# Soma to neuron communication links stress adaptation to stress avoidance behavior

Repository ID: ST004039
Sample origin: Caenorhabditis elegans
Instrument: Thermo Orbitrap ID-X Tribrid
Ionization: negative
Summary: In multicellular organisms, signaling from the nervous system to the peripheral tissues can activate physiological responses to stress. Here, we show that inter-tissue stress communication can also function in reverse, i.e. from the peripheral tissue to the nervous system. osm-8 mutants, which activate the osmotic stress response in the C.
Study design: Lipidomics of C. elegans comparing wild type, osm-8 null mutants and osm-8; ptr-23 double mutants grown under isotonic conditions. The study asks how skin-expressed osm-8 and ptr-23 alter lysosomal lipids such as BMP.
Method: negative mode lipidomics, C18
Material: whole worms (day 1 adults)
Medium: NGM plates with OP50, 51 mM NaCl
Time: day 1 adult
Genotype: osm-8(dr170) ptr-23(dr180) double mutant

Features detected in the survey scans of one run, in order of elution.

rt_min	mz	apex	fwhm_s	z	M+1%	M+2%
16.72	427.1970	5.7e4	32	-	-	-
16.72	432.9532	5.1e4	11	-	-	-
16.75	907.7109	3.3e5	6	-	-	-
16.75	840.5723	1.9e5	6	-	-	-
16.75	668.5106	8.0e4	12	-	-	-
16.75	343.2487	7.8e4	26	-	-	-
16.75	694.5989	6.8e4	6	-	-	-
16.75	341.1237	6.1e4	34	-	-	-
16.75	404.2005	5.4e4	26	-	-	-
16.75	453.2338	5.3e4	24	-	-	-
16.75	455.3373	4.9e4	15	-	-	-
16.75	295.1186	4.9e4	26	-	-	-
16.77	433.2075	2.5e5	860	1	31	-
16.77	1373.1692	1.2e5	9	-	-	-
16.77	940.6687	1.1e5	6	-	-	-
16.77	820.5339	1.0e5	9	-	-	-
16.77	727.5725	9.7e4	6	-	-	-
16.77	473.2745	8.9e4	29	-	-	-
16.77	549.2915	8.5e4	38	-	-	-
16.77	325.2747	8.0e4	32	-	-	-
16.77	413.3269	6.0e4	24	-	-	-
16.77	605.3180	6.0e4	24	-	-	-
16.77	551.3069	5.8e4	30	-	-	-
16.77	499.2546	5.7e4	21	-	-	-
16.77	391.2334	5.3e4	63	-	-	-
16.77	501.2338	5.1e4	29	-	-	-
16.77	258.1062	5.0e4	26	-	-	-
16.77	507.3539	5.0e4	30	-	-	-
16.77	545.2600	4.9e4	27	-	-	-
16.77	358.1949	4.5e4	32	-	-	-
16.80	730.5411	3.6e5	6	1	31	-
16.80	834.6217	2.8e5	6	1	46	-
16.80	1490.1520	2.6e5	6	1	99	-
16.80	1486.1534	2.1e5	6	-	-	-
16.80	731.5356	2.0e5	6	-	-	-
16.80	887.6818	1.5e5	6	-	-	-
16.80	1484.1407	1.3e5	9	-	-	-
16.80	793.5703	1.3e5	11	-	-	-
16.80	485.2750	7.2e4	12	-	-	-
16.80	257.2120	6.9e4	27	-	-	-
16.80	485.2388	6.9e4	70	-	-	-
16.80	455.2647	6.2e4	30	-	-	-
16.80	519.3172	6.2e4	23	-	-	-
16.80	355.2486	6.0e4	26	-	-	-
16.80	294.1790	6.0e4	8	-	-	-
16.80	415.3061	5.7e4	38	-	-	-
16.80	435.2596	5.7e4	24	-	-	-
16.80	388.2054	5.3e4	27	-	-	-
16.80	397.2591	5.2e4	12	-	-	-
16.80	441.2126	5.0e4	29	-	-	-
16.80	589.3228	4.9e4	18	-	-	-
16.80	373.2592	4.5e4	17	-	-	-
16.80	573.3276	4.2e4	21	-	-	-
16.82	608.5618	2.1e5	8	-	-	-
16.82	703.5516	1.2e5	9	-	-	-
16.82	547.3120	7.1e4	18	-	-	-
16.82	411.3476	6.8e4	26	-	-	-
16.82	413.2905	6.6e4	32	-	-	-
16.82	801.6464	6.5e4	9	-	-	-
16.82	411.2021	6.2e4	23	-	-	-
16.82	1461.1456	6.0e4	9	-	-	-
16.82	545.3329	6.0e4	9	-	-	-
16.82	455.2284	5.8e4	41	-	-	-
16.82	273.1707	5.8e4	53	-	-	-
16.82	462.2424	5.6e4	26	-	-	-
16.82	339.2537	5.6e4	27	-	-	-
16.82	469.3532	5.3e4	24	-	-	-
16.82	457.3168	5.2e4	27	-	-	-
16.82	474.2423	5.0e4	23	-	-	-
16.82	431.2647	4.9e4	29	-	-	-
16.82	513.2703	4.9e4	20	-	-	-
16.82	517.2289	4.9e4	15	-	-	-
16.82	261.1705	4.6e4	9	-	-	-
16.82	451.2545	4.3e4	12	-	-	-
16.82	371.1346	4.3e4	17	-	-	-
16.85	874.6530	2.9e5	12	-	-	-
16.85	641.5179	2.8e5	5	-	-	-
16.85	848.6379	2.1e5	11	1	48	-
16.85	730.6090	1.1e5	9	-	-	-
16.85	353.1966	8.1e4	96	-	-	-
16.85	325.1292	7.8e4	75	-	-	-
16.85	491.2859	7.7e4	26	-	-	-
16.85	427.3061	7.3e4	21	-	-	-
16.85	429.1763	6.9e4	26	-	-	-
16.85	545.2964	6.3e4	29	-	-	-
16.85	515.3224	6.1e4	17	-	-	-
16.85	334.1587	5.6e4	27	-	-	-
16.85	423.3840	5.4e4	44	-	-	-
16.85	411.3113	5.2e4	24	-	-	-
16.85	439.3062	4.9e4	17	-	-	-
16.85	446.2473	4.7e4	11	-	-	-
16.85	563.2704	4.5e4	9	-	-	-
16.85	395.3164	4.3e4	18	-	-	-
16.85	359.2435	4.2e4	37	-	-	-
16.85	301.0928	4.1e4	24	-	-	-
16.87	957.6867	3.0e5	9	1	62	-
16.87	878.6600	9.3e4	9	-	-	-
16.87	367.2850	8.3e4	32	-	-	-
16.87	547.2758	6.7e4	21	-	-	-
16.87	559.2757	5.7e4	26	-	-	-
16.87	851.6405	4.7e4	6	-	-	-
16.90	796.5851	3.2e5	11	1	44	-
16.90	866.5886	1.1e5	6	-	-	-
16.90	894.5804	7.7e4	12	-	-	-
16.90	367.2487	5.4e4	21	-	-	-
16.90	297.0977	5.1e4	11	-	-	-
16.90	423.4204	5.0e4	15	-	-	-
16.92	743.6067	3.8e5	6	1	52	-
16.92	746.5700	1.9e5	6	1	56	-
16.92	465.2338	7.5e4	137	-	-	-
16.92	437.2388	5.0e4	18	-	-	-
16.92	543.2807	4.4e4	14	-	-	-
16.95	972.6955	3.8e5	6	1	54	-
16.95	866.6479	2.8e5	6	-	-	-
16.95	882.6578	1.3e5	6	1	76	-
17.00	838.5932	2.8e5	8	1	50	-
17.00	822.6009	2.8e5	6	1	52	-
17.00	798.5623	1.1e5	6	-	-	-
17.00	989.7136	9.0e4	6	-	-	-
17.03	583.5668	2.6e5	6	1	38	-
17.03	682.5259	8.1e4	8	-	-	-
17.03	655.5068	5.8e4	8	-	-	-
17.03	305.1241	4.6e4	20	-	-	-
17.03	656.5101	4.4e4	8	-	-	-
17.03	415.1606	4.2e4	17	-	-	-
17.05	757.6187	2.2e5	6	-	-	-
17.05	995.7266	1.2e5	6	-	-	-
17.08	337.2357	8.0e4	15	-	-	-
17.10	717.5992	1.2e5	6	-	-	-
17.10	305.0229	6.0e4	12	-	-	-
17.13	741.5671	5.0e4	9	-	-	-
17.13	270.2518	4.2e4	15	-	-	-
17.15	854.5876	2.8e5	9	-	-	-
17.15	866.3373	2.5e5	8	-	-	-
17.15	875.6569	1.6e5	11	1	72	-
17.15	769.5940	7.0e4	6	-	-	-
17.18	752.5493	1.8e5	5	-	-	-
17.18	332.1431	6.0e4	163	-	-	-
17.18	397.2955	4.4e4	23	-	-	-
17.20	665.5832	2.4e5	6	-	-	-
17.20	740.6040	1.9e5	8	-	-	-
17.20	443.2473	1.8e5	8	-	-	-
17.20	1396.1701	1.8e5	6	-	-	-
17.20	900.6686	1.7e5	9	1	44	-
17.20	847.6892	1.5e5	9	-	-	-
17.20	906.5806	7.5e4	8	-	-	-
17.23	787.6123	3.1e5	8	-	-	-
17.23	711.5884	3.1e5	6	1	37	-
17.23	709.6345	3.0e5	8	-	-	-
17.23	698.5935	2.5e5	9	1	52	-
17.23	780.5655	2.4e5	6	1	48	-
17.23	714.5875	2.4e5	8	1	34	-
17.23	906.8477	2.2e5	8	1	51	-
17.23	710.5932	2.0e5	8	-	-	-
17.23	752.6035	1.9e5	6	-	-	-
17.23	706.6098	1.9e5	6	-	-	-
17.23	838.6762	1.5e5	8	1	61	-
17.23	878.8168	1.4e5	8	1	65	-
17.23	754.6188	1.2e5	6	-	-	-
17.23	791.5368	1.1e5	6	-	-	-
17.23	868.6867	1.0e5	6	-	-	-
17.23	254.2205	7.6e4	27	-	-	-
17.23	810.6463	7.4e4	8	-	-	-
17.25	313.0784	3.4e5	6	-	-	-
17.25	796.6292	2.6e5	14	1	59	-
17.25	717.5668	2.3e5	11	-	-	-
17.25	762.5906	1.3e5	6	-	-	-
17.25	683.1004	5.5e4	15	-	-	-
17.28	822.6007	2.2e5	6	-	-	-
17.28	730.5471	2.0e5	15	-	-	-
17.28	877.7001	1.4e5	8	-	-	-
17.28	789.5882	5.0e4	12	-	-	-
17.31	941.6924	2.3e5	8	-	-	-
17.31	705.5672	7.8e4	9	-	-	-
17.33	814.5859	3.4e5	6	1	53	-
17.33	776.6400	1.9e5	6	-	-	-
17.33	817.6556	1.3e5	6	-	-	-
17.33	731.5958	1.2e5	9	-	-	-
17.33	744.6352	6.5e4	8	-	-	-
17.33	501.3067	5.7e4	58	-	-	-
17.36	768.5918	3.0e5	9	1	57	28
17.36	921.7271	2.0e5	8	-	-	-
17.36	708.6143	1.5e5	21	-	-	-
17.36	289.9981	8.3e4	96	-	-	-
17.36	393.2127	8.0e4	17	-	-	-
17.36	311.2590	6.3e4	180	-	-	-
17.36	305.1240	6.2e4	49	-	-	-
17.36	418.2161	5.7e4	50	-	-	-
17.36	300.1533	5.2e4	11	-	-	-
17.36	501.2338	5.1e4	33	-	-	-
17.36	429.2855	5.0e4	43	-	-	-
17.36	413.2905	5.0e4	55	-	-	-
17.36	441.3217	4.9e4	14	-	-	-
17.36	653.5355	4.7e4	6	-	-	-
17.36	457.2078	4.6e4	24	-	-	-
17.36	299.2015	4.4e4	21	-	-	-
17.36	346.1586	4.3e4	24	-	-	-
17.38	934.6975	3.3e5	6	-	-	-
17.38	680.5827	2.2e5	6	-	-	-
17.38	824.5780	2.1e5	9	-	-	-
17.38	383.2435	7.2e4	15	-	-	-
17.38	563.3071	7.0e4	21	-	-	-
17.38	371.2800	6.2e4	44	-	-	-
17.38	547.2758	6.2e4	56	-	-	-
17.38	399.2749	6.0e4	116	-	-	-
17.38	274.1376	6.0e4	56	-	-	-
17.38	551.2709	5.8e4	15	-	-	-
17.38	375.2384	5.8e4	29	-	-	-
17.38	447.2597	5.6e4	24	-	-	-
17.38	399.1656	5.3e4	160	-	-	-
17.38	367.2851	5.2e4	30	-	-	-
17.38	475.2905	5.2e4	27	-	-	-
17.38	529.2651	5.1e4	58	-	-	-
17.38	513.2702	5.1e4	23	-	-	-
17.38	341.1236	4.9e4	55	-	-	-
17.38	487.2181	4.9e4	49	-	-	-
17.38	321.1918	4.7e4	23	-	-	-
17.38	340.2934	4.3e4	18	-	-	-
17.38	360.1742	4.3e4	72	-	-	-
17.41	826.5937	3.2e5	9	1	44	-
17.41	1000.7356	1.3e5	6	-	-	-
17.41	533.2965	7.5e4	64	-	-	-
17.41	519.2447	6.5e4	46	-	-	-
17.41	413.2541	5.7e4	140	-	-	-
17.41	487.2911	5.4e4	24	-	-	-
17.41	313.2019	5.3e4	24	-	-	-
17.41	421.2440	5.0e4	56	-	-	-
17.41	353.2694	5.0e4	26	-	-	-
17.41	385.2956	4.7e4	27	-	-	-
17.41	535.3122	4.3e4	32	-	-	-
17.41	339.2537	4.2e4	21	-	-	-
17.43	407.1920	1.3e5	169	-	-	-
17.43	505.2652	8.5e4	56	-	-	-
17.43	369.1551	6.7e4	29	-	-	-
17.43	329.1968	6.3e4	151	-	-	-
17.43	325.2019	6.0e4	196	-	-	-
17.43	334.1587	5.8e4	142	-	-	-
17.43	355.1395	5.7e4	122	-	-	-
17.43	343.2487	5.5e4	35	-	-	-
17.43	359.2437	5.4e4	30	-	-	-
17.43	427.3061	5.1e4	26	-	-	-
17.43	415.2698	4.8e4	18	-	-	-
17.46	737.6295	2.9e5	5	1	54	-
17.46	971.7026	2.6e5	9	1	57	-
17.46	892.6750	1.0e5	6	-	-	-
17.46	429.1763	5.6e4	56	-	-	-
17.46	427.2334	5.1e4	27	-	-	-
17.46	561.2917	4.7e4	29	-	-	-
17.46	575.3437	4.5e4	32	-	-	-
17.46	294.1790	4.4e4	26	-	-	-
17.46	314.0098	4.4e4	27	-	-	-
17.46	507.2809	4.2e4	9	-	-	-
17.48	667.5516	2.8e5	12	1	41	-
17.48	880.6040	1.4e5	6	-	-	-
17.48	501.2702	5.9e4	29	-	-	-
17.48	385.1500	4.8e4	55	-	-	-
17.51	844.6863	3.1e5	6	-	-	-
17.51	760.5853	2.6e5	6	1	48	-
17.51	986.7118	1.6e5	9	-	-	-
17.51	473.2834	9.9e4	136	1	34	-
17.51	775.6107	5.3e4	9	-	-	-
17.51	413.3269	4.7e4	56	-	-	-
17.51	565.5201	4.6e4	17	-	-	-
17.51	330.1638	4.2e4	29	-	-	-
17.53	759.5350	1.3e5	6	-	-	-
17.53	258.1063	4.4e4	17	-	-	-
17.56	770.6061	3.1e5	9	1	53	-
17.56	730.5471	2.8e5	6	1	43	-
17.56	703.5280	9.1e4	6	-	-	-
17.56	731.5791	8.6e4	9	-	-	-
17.56	1003.7293	8.2e4	6	-	-	-
17.56	355.2850	6.2e4	158	-	-	-
17.56	295.1187	4.8e4	17	-	-	-
17.58	796.5753	2.6e5	6	1	54	-
17.58	778.6170	1.3e5	6	-	-	-
17.58	908.5967	1.0e5	11	-	-	-
17.58	750.5861	1.0e5	9	-	-	-
17.58	260.1219	7.2e4	58	-	-	-
17.58	682.5260	5.9e4	9	-	-	-
17.58	258.1427	4.3e4	20	-	-	-
17.61	787.6323	1.7e5	8	1	61	-
17.61	787.3760	6.4e4	12	-	-	-
17.61	272.1220	5.9e4	85	-	-	-
17.63	888.6689	2.1e5	9	-	-	-
17.63	705.5673	1.1e5	11	1	53	-
17.63	848.6165	8.3e4	6	-	-	-
17.66	704.5960	2.8e5	6	-	-	-
17.66	657.5784	2.5e5	6	-	-	-
17.66	829.6043	1.3e5	6	-	-	-
17.66	782.6100	9.2e4	6	-	-	-
17.66	754.5649	7.7e4	6	-	-	-
17.69	769.6192	3.1e5	6	-	-	-
17.69	868.6038	2.5e5	8	1	58	-
17.69	722.6302	1.1e5	6	-	-	-
17.69	988.7359	1.0e5	14	-	-	-
17.69	425.3268	4.8e4	58	-	-	-
17.69	299.2590	4.7e4	26	-	-	-
17.71	824.6165	3.4e5	8	1	57	-
17.71	889.6722	3.1e5	9	1	43	-
17.71	826.6755	2.9e5	6	-	-	-
17.71	968.7009	2.3e5	6	-	-	-
17.71	838.5930	1.6e5	8	1	57	-
17.71	624.5928	1.5e5	6	-	-	-
17.71	283.2559	4.2e4	24	-	-	-
17.74	737.6293	3.7e5	8	1	56	-
17.76	861.7053	3.5e5	8	1	47	-
17.76	756.5427	1.3e5	6	-	-	-
17.76	531.2443	5.9e4	53	-	-	-
17.76	437.2389	5.5e4	130	-	-	-
17.76	420.2316	4.9e4	18	-	-	-
17.76	415.3063	4.7e4	21	-	-	-
17.76	425.2905	4.6e4	30	-	-	-
17.79	1304.2047	3.4e5	6	-	-	-
17.79	682.5986	3.0e5	9	1	49	-
17.79	782.6507	2.9e5	6	1	54	-
17.79	313.0784	2.6e5	6	-	-	-
17.79	786.5526	2.3e5	6	-	-	-
17.79	890.8530	2.0e5	6	-	-	-
17.79	796.6660	1.9e5	6	1	36	-
17.79	712.6094	1.9e5	6	1	38	-
17.79	740.6406	1.4e5	6	-	-	-
17.79	519.4390	1.3e5	6	-	-	-
17.79	726.6258	1.1e5	6	-	-	-
17.79	317.9766	9.0e4	11	-	-	-
17.79	770.6511	7.5e4	8	-	-	-
17.79	435.2597	5.4e4	113	-	-	-
17.79	455.2283	5.0e4	56	-	-	-
17.79	683.1006	4.9e4	29	-	-	-
17.81	695.5736	1.8e5	9	-	-	-
17.81	696.5414	7.8e4	9	-	-	-
17.81	441.2854	4.7e4	26	-	-	-
17.84	479.2495	5.5e4	32	-	-	-
17.84	390.1847	5.1e4	169	-	-	-
17.84	346.1585	5.0e4	128	-	-	-
17.84	309.1343	4.4e4	18	-	-	-
17.86	814.6769	2.8e5	6	1	48	-
17.86	271.0823	5.8e4	52	-	-	-
17.86	295.1186	4.7e4	24	-	-	-
17.89	868.6038	2.2e5	8	-	-	-
17.89	842.6713	1.4e5	6	-	-	-
17.89	756.6365	8.4e4	6	-	-	-
17.89	906.7318	8.2e4	14	-	-	-
17.89	397.1864	6.9e4	108	-	-	-
17.89	955.7084	5.6e4	6	-	-	-
17.89	401.2542	5.4e4	59	-	-	-
17.91	968.7007	3.5e5	6	1	73	-
17.91	889.6721	2.4e5	6	1	69	-
17.91	667.5513	2.0e5	11	-	-	-
17.91	862.6532	1.9e5	6	1	56	-
17.91	935.7429	1.7e5	9	-	-	-
17.91	840.6088	8.2e4	8	-	-	-
17.91	964.7351	4.5e4	6	-	-	-
17.94	687.5565	1.9e5	6	1	47	-
17.94	487.2910	5.3e4	63	-	-	-
17.94	427.3062	4.5e4	148	-	-	-
17.96	985.7190	2.2e5	8	1	51	-
17.96	812.6167	1.8e5	8	1	59	-
17.96	902.6847	1.2e5	8	-	-	-
17.96	294.1790	5.1e4	18	-	-	-
17.96	876.6674	5.0e4	6	-	-	-
17.99	579.5720	1.7e5	5	-	-	-
17.99	466.3100	7.3e4	98	-	-	-
17.99	906.6922	6.3e4	11	-	-	-
17.99	313.2020	5.9e4	24	-	-	-
17.99	314.0098	5.5e4	17	-	-	-
17.99	719.5825	5.5e4	12	-	-	-
17.99	457.2076	5.0e4	26	-	-	-
17.99	454.1927	4.9e4	134	-	-	-
17.99	452.1770	4.7e4	17	-	-	-
17.99	510.2189	4.7e4	11	-	-	-
17.99	397.2228	4.6e4	23	-	-	-
17.99	498.2189	4.1e4	20	-	-	-
18.02	858.7025	1.9e5	6	1	56	-
18.02	1000.7272	1.5e5	6	-	-	-
18.02	921.6984	9.8e4	6	-	-	-
18.02	255.1600	6.6e4	212	-	-	-
18.02	696.5960	4.2e4	12	-	-	-
18.04	451.4517	4.2e4	15	-	-	-
18.07	936.7458	9.5e4	11	-	-	-
18.07	743.5824	7.0e4	8	-	-	-
18.07	325.3111	4.7e4	56	-	-	-
18.09	707.5826	8.9e4	8	-	-	-
18.09	978.7517	8.6e4	8	-	-	-
18.09	395.1919	8.1e4	299	-	-	-
18.09	281.1394	7.0e4	163	-	-	-
18.09	447.1869	5.0e4	50	-	-	-
18.09	496.2397	4.4e4	17	-	-	-
18.09	389.1449	4.2e4	24	-	-	-
18.12	759.6097	1.6e5	8	-	-	-
18.12	801.6467	9.7e4	6	-	-	-
18.12	952.7363	6.6e4	9	-	-	-
18.12	441.2127	6.1e4	20	-	-	-
18.12	507.2444	5.9e4	91	-	-	-
18.12	535.3121	4.5e4	127	-	-	-
18.12	475.2909	4.4e4	24	-	-	-
18.12	443.3014	4.4e4	23	-	-	-
18.14	493.2289	6.8e4	87	-	-	-
18.14	549.2915	6.4e4	154	-	-	-
18.14	375.2385	6.3e4	104	-	-	-
18.14	300.1532	4.8e4	148	-	-	-
